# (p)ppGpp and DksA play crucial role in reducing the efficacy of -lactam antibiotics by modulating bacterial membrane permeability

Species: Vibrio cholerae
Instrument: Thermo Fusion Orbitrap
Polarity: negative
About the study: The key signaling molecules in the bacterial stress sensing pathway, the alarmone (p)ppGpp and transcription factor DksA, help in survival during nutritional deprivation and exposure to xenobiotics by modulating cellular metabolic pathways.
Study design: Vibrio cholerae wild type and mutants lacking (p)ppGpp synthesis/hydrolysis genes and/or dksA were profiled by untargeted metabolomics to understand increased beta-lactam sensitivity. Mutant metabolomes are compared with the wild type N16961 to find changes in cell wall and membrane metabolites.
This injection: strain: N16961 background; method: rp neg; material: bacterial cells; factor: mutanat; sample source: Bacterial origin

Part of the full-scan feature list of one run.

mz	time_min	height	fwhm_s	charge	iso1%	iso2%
424.178	11.75	1.5e4	18	-	-	-
254.990	11.75	1.4e4	94	-	-	-
190.994	11.75	1.1e4	59	-	-	-
224.996	11.75	1.1e4	76	-	-	-
401.006	11.75	1.1e4	51	-	-	-
748.448	11.75	1.0e4	25	-	-	-
272.981	11.75	9.9e3	51	-	-	-
230.986	11.75	8.7e3	55	-	-	-
327.254	11.75	8.6e3	7	-	-	-
90.994	11.75	5.2e3	19	-	-	-
128.950	11.78	2.1e4	59	-	-	-
294.982	11.78	1.5e4	98	-	-	-
218.989	11.78	1.4e4	20	-	-	-
212.996	11.78	1.2e4	74	-	-	-
814.439	11.78	1.2e4	18	-	-	-
212.979	11.78	1.1e4	57	-	-	-
118.992	11.78	1.0e4	106	-	-	-
118.927	11.78	1.0e4	91	-	-	-
870.461	11.78	9.7e3	11	-	-	-
500.999	11.78	8.1e3	89	-	-	-
773.535	11.81	2.0e4	25	1	44	-
173.926	11.81	1.9e4	57	-	-	-
808.422	11.81	1.3e4	14	-	-	-
717.472	11.81	8.6e3	27	-	-	-
344.979	11.81	8.5e3	88	-	-	-
227.011	11.81	7.9e3	83	-	-	-
128.997	11.81	7.9e3	74	-	-	-
912.454	11.81	7.7e3	7	-	-	-
262.976	11.81	7.0e3	27	-	-	-
265.011	11.81	5.7e3	11	-	-	-
298.996	11.81	4.9e3	16	-	-	-
371.014	11.81	4.8e3	18	-	-	-
404.980	11.81	4.7e3	25	-	-	-
746.452	11.84	3.1e4	20	1	39	-
773.471	11.84	2.7e4	18	1	43	-
813.491	11.84	2.6e4	20	1	50	-
168.989	11.84	2.1e4	71	-	-	-
82.954	11.84	2.1e4	34	-	-	-
129.936	11.84	1.8e4	59	-	-	-
844.466	11.84	1.7e4	13	-	-	-
